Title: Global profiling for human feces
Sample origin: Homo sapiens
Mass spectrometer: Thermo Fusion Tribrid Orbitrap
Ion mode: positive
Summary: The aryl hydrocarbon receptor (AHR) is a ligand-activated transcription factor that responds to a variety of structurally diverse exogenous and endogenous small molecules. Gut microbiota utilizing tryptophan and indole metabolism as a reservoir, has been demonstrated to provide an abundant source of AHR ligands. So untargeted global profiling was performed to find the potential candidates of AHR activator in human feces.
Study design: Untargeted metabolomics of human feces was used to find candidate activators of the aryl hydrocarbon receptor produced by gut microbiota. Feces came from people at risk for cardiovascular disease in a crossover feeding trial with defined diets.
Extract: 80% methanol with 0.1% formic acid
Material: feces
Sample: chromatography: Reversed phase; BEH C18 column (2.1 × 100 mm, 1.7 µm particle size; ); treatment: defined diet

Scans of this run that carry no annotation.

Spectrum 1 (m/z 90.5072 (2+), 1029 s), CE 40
mz | norm. int.
54.7856 | 14
56.9652 | 21
57.9351 | 100
70.0656 | 13
72.0811 | 67
93.6543 | 13
97.0100 | 35
106.0149 | 18
108.5183 | 16
115.9647 | 69
116.9724 | 54
133.9750 | 29
178.2731 | 25
178.2883 | 26

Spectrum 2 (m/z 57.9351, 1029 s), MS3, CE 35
mz | norm. int.
51.6059 | 94
51.8426 | 94
52.6953 | 100
53.4209 | 90

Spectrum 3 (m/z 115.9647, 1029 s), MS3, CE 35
mz | norm. int.
50.6281 | 84
74.9380 | 100

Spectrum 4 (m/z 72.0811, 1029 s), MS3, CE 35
mz | norm. int.
51.4735 | 100
51.5886 | 94
52.2636 | 95
63.2036 | 96
64.5362 | 87
64.6504 | 93
64.9195 | 92
66.4527 | 88
68.9210 | 96
72.0824 | 100

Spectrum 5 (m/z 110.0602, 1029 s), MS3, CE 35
mz | norm. int.
60.2863 | 57
79.8578 | 46
86.5669 | 43
110.0600 | 100

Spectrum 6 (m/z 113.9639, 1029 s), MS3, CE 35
mz | norm. int.
56.1612 | 31
64.7586 | 31
72.9374 | 100
81.1991 | 31

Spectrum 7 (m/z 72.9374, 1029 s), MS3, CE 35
mz | norm. int.
62.0911 | 50
72.9370 | 100

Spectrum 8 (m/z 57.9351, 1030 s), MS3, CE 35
mz | norm. int.
57.9350 | 100

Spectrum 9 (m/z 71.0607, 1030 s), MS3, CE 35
mz | norm. int.
55.0297 | 42
71.0608 | 100

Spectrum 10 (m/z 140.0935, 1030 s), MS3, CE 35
mz | norm. int.
60.1238 | 67
60.7611 | 73
60.8185 | 69
68.6400 | 79
69.3698 | 67
71.0611 | 100
80.7756 | 74
103.3658 | 75
103.4038 | 66
112.6130 | 74
123.4987 | 68
129.8851 | 79
136.5085 | 70
140.0936 | 90

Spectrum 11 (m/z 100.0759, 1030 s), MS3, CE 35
mz | norm. int.
56.1975 | 26
57.2836 | 31
100.0762 | 100

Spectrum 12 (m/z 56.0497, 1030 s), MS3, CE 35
mz | norm. int.
50.2094 | 100
51.3131 | 75
51.9174 | 75
52.0357 | 77
52.5209 | 66
54.0706 | 84
56.0496 | 99

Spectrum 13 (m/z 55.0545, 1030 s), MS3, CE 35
mz | norm. int.
50.5900 | 100
50.8589 | 95
51.6484 | 97

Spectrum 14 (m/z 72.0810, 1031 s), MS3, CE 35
mz | norm. int.
55.0546 | 43
72.0813 | 100

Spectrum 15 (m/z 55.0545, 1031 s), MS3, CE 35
mz | norm. int.
50.5749 | 100
50.8499 | 83
52.6538 | 73
52.6731 | 67

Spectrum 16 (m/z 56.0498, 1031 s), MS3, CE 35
mz | norm. int.
51.0957 | 85
52.1190 | 100
52.6130 | 95
53.2428 | 84
53.7493 | 77
54.1322 | 78
54.4074 | 74

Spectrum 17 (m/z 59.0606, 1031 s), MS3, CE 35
mz | norm. int.
50.5336 | 77
54.9759 | 100
56.3560 | 70

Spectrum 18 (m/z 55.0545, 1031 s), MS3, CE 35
mz | norm. int.
50.4080 | 84
51.5513 | 86
52.0682 | 100
52.4245 | 89

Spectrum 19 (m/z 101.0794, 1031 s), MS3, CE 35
mz | norm. int.
51.3498 | 78
60.4234 | 79
64.0997 | 76
68.8121 | 84
72.4038 | 100
72.4757 | 77
73.0133 | 74
80.4306 | 83
82.8243 | 73
82.8731 | 71
89.8280 | 81
89.9370 | 79
95.0138 | 80
98.0821 | 79

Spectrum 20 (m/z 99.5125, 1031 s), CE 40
mz | norm. int.
57.0450 | 100
75.8783 | 69
94.0636 | 70

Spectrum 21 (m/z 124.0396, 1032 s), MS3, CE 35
mz | norm. int.
75.9179 | 9
78.0344 | 29
80.0495 | 39
124.0392 | 100

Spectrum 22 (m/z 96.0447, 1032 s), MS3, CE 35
mz | norm. int.
63.9749 | 13
78.0342 | 20
96.0445 | 100

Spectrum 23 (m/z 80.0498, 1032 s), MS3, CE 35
mz | norm. int.
51.4686 | 5
53.0389 | 16
80.0496 | 100

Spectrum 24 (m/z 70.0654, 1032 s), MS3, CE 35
mz | norm. int.
70.0653 | 100

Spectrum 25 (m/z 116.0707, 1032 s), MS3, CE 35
mz | norm. int.
60.6640 | 100
109.5258 | 83

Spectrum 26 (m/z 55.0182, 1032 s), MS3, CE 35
mz | norm. int.
50.2056 | 88
50.2229 | 100
50.2281 | 85
51.0316 | 89
51.2496 | 92
51.4372 | 74

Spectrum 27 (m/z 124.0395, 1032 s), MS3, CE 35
mz | norm. int.
78.0340 | 32
80.0497 | 48
83.0604 | 18
96.0451 | 13
124.0390 | 100

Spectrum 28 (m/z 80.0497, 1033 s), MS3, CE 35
mz | norm. int.
53.0390 | 15
62.5981 | 4
80.0497 | 100

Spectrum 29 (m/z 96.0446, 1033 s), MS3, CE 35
mz | norm. int.
68.0501 | 10
78.0340 | 19
96.0448 | 100

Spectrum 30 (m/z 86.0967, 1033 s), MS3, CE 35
mz | norm. int.
70.4714 | 100

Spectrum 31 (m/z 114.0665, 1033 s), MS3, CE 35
mz | norm. int.
52.7508 | 79
54.6343 | 84
59.1259 | 92
69.9848 | 79
72.4716 | 81
84.5713 | 81
84.8751 | 100
85.7991 | 82
90.9030 | 85
95.1811 | 89
96.5662 | 91
99.5923 | 82
100.5660 | 81
102.2322 | 78

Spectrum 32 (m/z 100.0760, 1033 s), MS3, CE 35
mz | norm. int.
56.0502 | 27
81.3811 | 20
100.0763 | 100

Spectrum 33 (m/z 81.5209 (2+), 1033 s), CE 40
mz | norm. int.
51.3416 | 14
53.0389 | 20
54.0341 | 16
56.9651 | 100
58.5049 | 46
58.8337 | 13
59.5487 | 14
62.4720 | 12
62.6910 | 15
67.5102 | 42
79.0544 | 15
83.1229 | 14
144.0798 | 14

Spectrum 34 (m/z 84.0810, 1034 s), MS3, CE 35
mz | norm. int.
55.0545 | 9
56.0497 | 56
60.0869 | 4
62.3636 | 4
84.0810 | 100

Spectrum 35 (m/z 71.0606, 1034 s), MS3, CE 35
mz | norm. int.
55.0293 | 31
56.0375 | 56
58.8687 | 28
71.0610 | 100

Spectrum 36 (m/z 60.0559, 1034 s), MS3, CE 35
mz | norm. int.
52.5012 | 89
53.8137 | 100
55.5697 | 96

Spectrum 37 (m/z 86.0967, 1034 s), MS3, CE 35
mz | norm. int.
50.9566 | 100
52.3404 | 85
52.3466 | 74
55.4712 | 79
57.0658 | 78
60.1018 | 80
60.5313 | 79
64.9784 | 78
65.5067 | 83
72.4999 | 79
77.3369 | 81
79.3940 | 78
83.0932 | 85
84.0002 | 75

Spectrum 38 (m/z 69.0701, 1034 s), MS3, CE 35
mz | norm. int.
51.3693 | 81
52.1656 | 76
52.2399 | 97
53.3107 | 100
53.7704 | 80
54.2302 | 91
56.9143 | 84
57.7862 | 88
58.5393 | 81
58.6820 | 83
64.7471 | 88

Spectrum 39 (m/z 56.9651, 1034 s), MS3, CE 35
mz | norm. int.
56.6979 | 87
56.9652 | 100

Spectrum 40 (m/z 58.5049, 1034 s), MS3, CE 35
mz | norm. int.
57.0617 | 100

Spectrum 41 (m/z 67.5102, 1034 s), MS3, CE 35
mz | norm. int.
51.5736 | 100

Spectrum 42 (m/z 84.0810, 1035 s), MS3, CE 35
mz | norm. int.
50.1882 | 83
51.3534 | 81
52.3846 | 79
53.8985 | 79
54.1948 | 78
57.7042 | 82
60.4555 | 78
61.5480 | 86
62.5386 | 90
63.7880 | 78
66.2273 | 100
67.8233 | 90
76.3026 | 91
78.0487 | 85

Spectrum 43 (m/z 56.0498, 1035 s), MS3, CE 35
mz | norm. int.
50.1562 | 74
50.9113 | 74
51.7220 | 100
53.0446 | 75

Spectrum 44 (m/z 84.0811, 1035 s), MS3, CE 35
mz | norm. int.
51.3942 | 4
55.0547 | 6
56.0498 | 54
77.8536 | 4
82.0654 | 5
84.0809 | 100

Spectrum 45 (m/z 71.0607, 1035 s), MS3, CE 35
mz | norm. int.
55.0292 | 38
56.0371 | 53
71.0609 | 100

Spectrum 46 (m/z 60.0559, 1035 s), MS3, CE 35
mz | norm. int.
51.0158 | 67
53.1514 | 94
54.9331 | 100
56.1631 | 73

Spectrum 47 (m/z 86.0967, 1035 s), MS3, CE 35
mz | norm. int.
72.9847 | 32
86.0968 | 100

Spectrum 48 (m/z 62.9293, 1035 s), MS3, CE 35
mz | norm. int.
53.8541 | 41
62.9296 | 100

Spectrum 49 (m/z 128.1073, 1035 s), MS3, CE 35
mz | norm. int.
51.1961 | 77
53.0614 | 80
56.1120 | 87
56.7871 | 78
61.5880 | 82
63.3517 | 78
71.7883 | 76
75.8406 | 86
78.3685 | 78
82.8139 | 87
101.1116 | 89
124.1242 | 76
124.8139 | 100
126.3236 | 76

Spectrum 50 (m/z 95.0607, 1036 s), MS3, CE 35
mz | norm. int.
54.0340 | 19
95.0610 | 100

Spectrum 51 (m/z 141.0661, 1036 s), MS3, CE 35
mz | norm. int.
52.0024 | 100

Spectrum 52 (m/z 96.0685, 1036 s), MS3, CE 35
mz | norm. int.
54.0342 | 100
68.0500 | 78
68.8688 | 54
77.9979 | 48
96.0674 | 60

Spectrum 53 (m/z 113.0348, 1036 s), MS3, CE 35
mz | norm. int.
51.0518 | 95
51.2004 | 94
56.3575 | 100
63.9513 | 95

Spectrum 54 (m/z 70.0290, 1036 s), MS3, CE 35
mz | norm. int.
51.4207 | 77
51.7591 | 100
53.3227 | 97
54.4644 | 78
56.3713 | 79
56.7391 | 79
57.3534 | 80
58.5137 | 88
61.4563 | 98
63.1861 | 79
66.2486 | 84
67.6349 | 84
68.3387 | 100
70.0281 | 85

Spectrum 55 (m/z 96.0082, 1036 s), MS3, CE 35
mz | norm. int.
55.5293 | 84
58.6459 | 100
66.6544 | 94

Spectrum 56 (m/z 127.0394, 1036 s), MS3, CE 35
mz | norm. int.
51.3061 | 27
56.4589 | 27
60.4924 | 28
61.0950 | 26
62.3381 | 29
84.8208 | 26
90.1543 | 26
96.2194 | 28
102.9015 | 28
103.3765 | 26
104.2640 | 28
108.8998 | 30
109.8101 | 27
127.0396 | 100

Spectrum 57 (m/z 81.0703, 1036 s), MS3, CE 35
mz | norm. int.
50.7511 | 78
52.9255 | 81
57.3072 | 79
62.0529 | 93
64.5609 | 100
64.5885 | 83
68.8083 | 99
70.7558 | 83
71.1333 | 81
72.1034 | 80
74.1166 | 89
78.5103 | 79
79.2209 | 78
79.4675 | 90

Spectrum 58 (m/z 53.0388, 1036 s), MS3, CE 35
mz | norm. int.
50.4865 | 100

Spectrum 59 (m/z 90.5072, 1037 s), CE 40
mz | norm. int.
56.9650 | 13
57.9350 | 100
72.0812 | 42

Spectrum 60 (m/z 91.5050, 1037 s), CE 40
mz | norm. int.
59.9305 | 100
66.3543 | 33
71.2511 | 25

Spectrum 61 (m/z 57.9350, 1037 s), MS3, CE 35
mz | norm. int.
53.8377 | 100
54.1438 | 100

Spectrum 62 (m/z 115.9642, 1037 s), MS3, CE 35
mz | norm. int.
55.5888 | 92
63.6459 | 100

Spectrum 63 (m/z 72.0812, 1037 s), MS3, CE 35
mz | norm. int.
52.2832 | 100
58.0912 | 91

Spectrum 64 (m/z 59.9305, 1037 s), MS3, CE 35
mz | norm. int.
51.1344 | 100
56.7650 | 98
57.6592 | 92

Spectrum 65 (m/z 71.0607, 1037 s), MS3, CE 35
mz | norm. int.
56.0371 | 58
71.0609 | 100

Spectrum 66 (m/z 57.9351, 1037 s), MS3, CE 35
mz | norm. int.
50.8208 | 38
53.6614 | 37
55.2652 | 46
57.9351 | 100

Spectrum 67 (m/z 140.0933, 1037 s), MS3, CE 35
mz | norm. int.
58.9055 | 90
71.0609 | 90
122.9094 | 100
128.9073 | 99

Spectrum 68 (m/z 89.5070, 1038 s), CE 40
mz | norm. int.
55.0545 | 36
61.0496 | 29
67.9187 | 29
71.9405 | 51
72.0812 | 91
72.9374 | 100
76.0419 | 32

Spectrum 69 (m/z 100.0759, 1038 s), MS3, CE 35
mz | norm. int.
52.6947 | 24
56.0495 | 26
59.3604 | 24
80.9828 | 27
100.0761 | 100

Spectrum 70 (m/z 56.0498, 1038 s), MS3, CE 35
mz | norm. int.
54.2101 | 100

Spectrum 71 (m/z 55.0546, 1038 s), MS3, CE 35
mz | norm. int.
52.2850 | 100

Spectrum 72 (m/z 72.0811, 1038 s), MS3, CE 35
mz | norm. int.
56.0496 | 35
57.0579 | 46
72.0810 | 100

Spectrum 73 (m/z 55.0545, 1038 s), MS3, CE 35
mz | norm. int.
50.3796 | 93
51.3287 | 100
51.3637 | 88
52.7621 | 98

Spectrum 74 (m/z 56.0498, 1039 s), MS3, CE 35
mz | norm. int.
51.5670 | 100
51.5723 | 98
51.6601 | 99
52.3263 | 84
54.2367 | 86
56.0500 | 90

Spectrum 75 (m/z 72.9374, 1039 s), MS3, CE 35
mz | norm. int.
50.4318 | 73
54.2838 | 76
54.8183 | 78
55.3458 | 88
56.1746 | 72
58.1495 | 100
59.8312 | 81
60.4175 | 94
64.1913 | 86
65.6424 | 75
69.0110 | 72
69.8384 | 87
71.1797 | 74
72.9368 | 77

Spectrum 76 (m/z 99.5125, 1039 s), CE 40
mz | norm. int.
82.9871 | 100

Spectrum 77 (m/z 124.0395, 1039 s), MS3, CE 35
mz | norm. int.
51.4261 | 9
78.0344 | 23
80.0499 | 41
96.0447 | 13
124.0394 | 100

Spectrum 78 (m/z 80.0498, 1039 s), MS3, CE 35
mz | norm. int.
50.1889 | 5
53.0389 | 15
80.0497 | 100

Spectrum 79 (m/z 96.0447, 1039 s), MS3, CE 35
mz | norm. int.
54.8525 | 11
68.0503 | 13
78.0348 | 17
96.0447 | 100

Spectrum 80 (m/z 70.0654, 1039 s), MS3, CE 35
mz | norm. int.
63.8865 | 9
70.0652 | 100

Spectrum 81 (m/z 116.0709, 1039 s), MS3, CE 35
mz | norm. int.
54.7258 | 85
56.9697 | 88
57.4833 | 84
59.0138 | 100
67.8940 | 85
71.5710 | 88
76.4047 | 84
77.1588 | 82
77.5794 | 97
90.8876 | 85
103.4650 | 83
105.1827 | 89
110.1279 | 89
112.8662 | 87

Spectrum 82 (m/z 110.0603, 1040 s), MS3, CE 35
mz | norm. int.
66.2012 | 52
71.6082 | 50
80.8578 | 46
110.0597 | 100

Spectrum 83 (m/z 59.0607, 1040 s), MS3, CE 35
mz | norm. int.
50.0565 | 97
50.7231 | 98
51.1289 | 96
54.3423 | 95
56.5988 | 100

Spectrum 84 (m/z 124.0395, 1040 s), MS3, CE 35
mz | norm. int.
65.5439 | 12
78.0342 | 28
80.0498 | 45
87.3665 | 8
87.6953 | 9
90.6253 | 9
96.0443 | 13
124.0394 | 100

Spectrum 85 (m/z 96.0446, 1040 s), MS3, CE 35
mz | norm. int.
65.7070 | 10
78.0343 | 18
96.0447 | 100

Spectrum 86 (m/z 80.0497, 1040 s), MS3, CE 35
mz | norm. int.
53.0390 | 14
54.9909 | 5
80.0497 | 100

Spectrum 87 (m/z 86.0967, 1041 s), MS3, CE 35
mz | norm. int.
54.3654 | 84
59.4280 | 98
60.5031 | 94
61.2579 | 84
68.6198 | 81
71.8671 | 82
72.5688 | 85
75.0419 | 81
75.4161 | 85
75.6655 | 96
77.6283 | 90
80.1516 | 100
81.1415 | 86
83.7788 | 96

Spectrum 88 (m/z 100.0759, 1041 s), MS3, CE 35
mz | norm. int.
56.0497 | 30
59.7138 | 19
70.5655 | 21
100.0757 | 100

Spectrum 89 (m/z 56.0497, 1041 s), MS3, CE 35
mz | norm. int.
51.4115 | 72
51.8140 | 100
52.5103 | 65
52.6804 | 70
52.8074 | 59

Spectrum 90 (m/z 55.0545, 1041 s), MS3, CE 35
mz | norm. int.
50.0638 | 100

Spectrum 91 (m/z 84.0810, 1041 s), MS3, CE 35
mz | norm. int.
55.0546 | 6
56.0497 | 53
84.0811 | 100
